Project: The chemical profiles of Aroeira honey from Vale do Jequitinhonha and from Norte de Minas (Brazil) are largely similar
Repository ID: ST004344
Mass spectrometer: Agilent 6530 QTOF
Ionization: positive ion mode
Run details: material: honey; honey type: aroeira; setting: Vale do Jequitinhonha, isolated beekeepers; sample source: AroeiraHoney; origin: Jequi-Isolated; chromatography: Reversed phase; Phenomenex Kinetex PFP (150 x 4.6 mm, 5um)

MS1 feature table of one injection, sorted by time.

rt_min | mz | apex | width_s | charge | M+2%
6.30 | 153.042 | 1.2e3 | 3 | - | -
6.30 | 255.267 | 9.3e2 | 6 | - | -
6.31 | 132.081 | 3.0e3 | 5 | - | -
6.31 | 193.931 | 1.6e3 | 22 | - | -
6.31 | 138.963 | 1.6e3 | 18 | - | -
6.31 | 236.130 | 1.0e3 | 8 | - | -
6.32 | 323.123 | 1.8e3 | 4 | - | -
6.32 | 320.113 | 1.4e3 | 11 | - | -
6.32 | 154.975 | 9.9e2 | 21 | - | -
6.32 | 124.961 | 1.2e3 | 7 | - | -
6.33 | 122.969 | 1.6e3 | 5 | - | -
6.33 | 159.091 | 1.2e3 | 3 | - | -
6.34 | 441.301 | 1.3e3 | 4 | - | -
6.34 | 138.965 | 1.2e3 | 3 | - | -
6.34 | 312.232 | 9.9e2 | 9 | - | -
6.34 | 513.174 | 9.3e2 | 5 | - | -
6.35 | 141.003 | 1.9e3 | 6 | - | -
6.36 | 339.156 | 1.6e3 | 6 | - | -
6.36 | 122.968 | 1.3e3 | 10 | - | -
6.36 | 234.909 | 9.8e2 | 19 | - | -
6.37 | 140.958 | 1.2e3 | 4 | - | -
6.38 | 174.149 | 2.7e3 | 5 | - | -
6.38 | 122.055 | 1.0e3 | 16 | - | -
6.39 | 208.096 | 1.0e3 | 9 | - | -
6.39 | 170.996 | 9.7e2 | 22 | - | -
6.40 | 245.079 | 1.2e3 | 6 | - | -
6.41 | 232.097 | 1.9e3 | 14 | - | -
6.41 | 198.931 | 9.4e2 | 28 | - | -
6.42 | 220.094 | 1.1e3 | 5 | - | -
6.42 | 102.944 | 1.0e3 | 3 | - | -
6.42 | 160.112 | 9.3e2 | 12 | - | -
6.43 | 161.061 | 1.3e3 | 6 | - | -
6.43 | 114.068 | 1.0e3 | 4 | - | -
6.43 | 158.059 | 1.7e3 | 4 | - | -
6.44 | 445.798 | 1.7e3 | 8 | - | -
6.45 | 140.955 | 1.5e3 | 15 | - | -
6.45 | 393.300 | 1.3e3 | 8 | - | -
6.45 | 233.137 | 1.3e3 | 10 | - | -
6.45 | 137.964 | 1.2e3 | 14 | - | -
6.45 | 119.049 | 1.1e3 | 18 | - | -
6.48 | 120.953 | 1.8e3 | 12 | - | -
6.48 | 163.125 | 1.5e3 | 4 | - | -
6.48 | 207.032 | 1.3e3 | 17 | - | -
6.48 | 146.060 | 1.0e3 | 14 | - | -
6.48 | 303.145 | 9.3e2 | 8 | - | -
6.48 | 114.066 | 1.4e3 | 5 | - | -
6.48 | 136.074 | 1.3e3 | 5 | - | -
6.48 | 109.944 | 1.2e3 | 5 | - | -
6.48 | 116.069 | 9.6e2 | 4 | - | -
6.49 | 234.149 | 1.7e3 | 24 | - | -
6.50 | 297.240 | 1.6e3 | 20 | - | -
6.50 | 144.081 | 1.4e3 | 5 | - | -
6.50 | 309.126 | 1.1e3 | 13 | - | -
6.50 | 129.103 | 9.6e2 | 8 | - | -
6.51 | 178.123 | 1.7e3 | 19 | - | -
6.51 | 144.101 | 1.1e3 | 7 | - | -
6.51 | 192.102 | 9.7e2 | 7 | - | -
6.51 | 674.227 | 9.5e2 | 6 | - | -
6.52 | 652.244 | 2.7e3 | 7 | - | -
6.52 | 236.091 | 1.0e3 | 9 | - | -
6.53 | 241.944 | 2.7e3 | 72 | - | -
6.53 | 402.063 | 2.6e3 | 9 | - | -
6.53 | 143.059 | 2.3e3 | 9 | - | -
6.53 | 418.036 | 2.2e3 | 12 | - | -
6.53 | 244.098 | 1.9e3 | 9 | - | -
6.53 | 150.092 | 1.7e3 | 11 | - | -
6.53 | 152.983 | 1.0e3 | 3 | - | -
6.53 | 176.071 | 9.8e2 | 5 | - | -
6.53 | 274.108 | 2.3e3 | 12 | - | -
6.53 | 554.147 | 1.3e3 | 5 | - | -
6.53 | 465.063 | 9.7e2 | 7 | - | -
6.54 | 276.054 | 2.2e3 | 15 | - | -
6.54 | 174.091 | 1.6e3 | 12 | - | -
6.54 | 112.956 | 1.4e3 | 18 | - | -
6.54 | 731.171 | 1.4e3 | 12 | - | -
6.54 | 388.080 | 1.1e3 | 8 | - | -
6.54 | 366.148 | 9.5e2 | 4 | - | -
6.55 | 144.080 | 2.7e3 | 13 | - | -
6.55 | 412.091 | 1.6e3 | 9 | 1 | -
6.55 | 220.097 | 1.5e3 | 14 | - | -
6.55 | 109.028 | 1.2e3 | 10 | - | -
6.55 | 486.044 | 9.3e2 | 17 | - | -
6.56 | 715.199 | 1.4e3 | 11 | - | -
6.56 | 546.149 | 1.2e3 | 10 | - | -
6.57 | 699.232 | 3.1e3 | 11 | 1 | -
6.57 | 298.129 | 1.9e3 | 6 | - | -
6.57 | 331.148 | 1.6e3 | 12 | - | -
6.57 | 145.050 | 1.3e3 | 10 | - | -
6.57 | 721.215 | 1.2e3 | 9 | - | -
6.58 | 127.039 | 2.9e3 | 11 | - | -
6.58 | 709.191 | 2.2e3 | 9 | - | -
6.58 | 162.130 | 1.7e3 | 21 | - | -
6.58 | 228.103 | 1.5e3 | 8 | - | -
6.58 | 120.045 | 1.3e3 | 3 | - | -
6.58 | 202.086 | 1.3e3 | 7 | - | -
6.58 | 119.051 | 9.3e2 | 9 | - | -
6.59 | 464.063 | 3.4e3 | 15 | 1 | -
6.59 | 280.118 | 2.2e3 | 6 | - | -
6.59 | 386.086 | 9.8e2 | 13 | - | -
6.59 | 163.124 | 2.5e3 | 4 | - | -
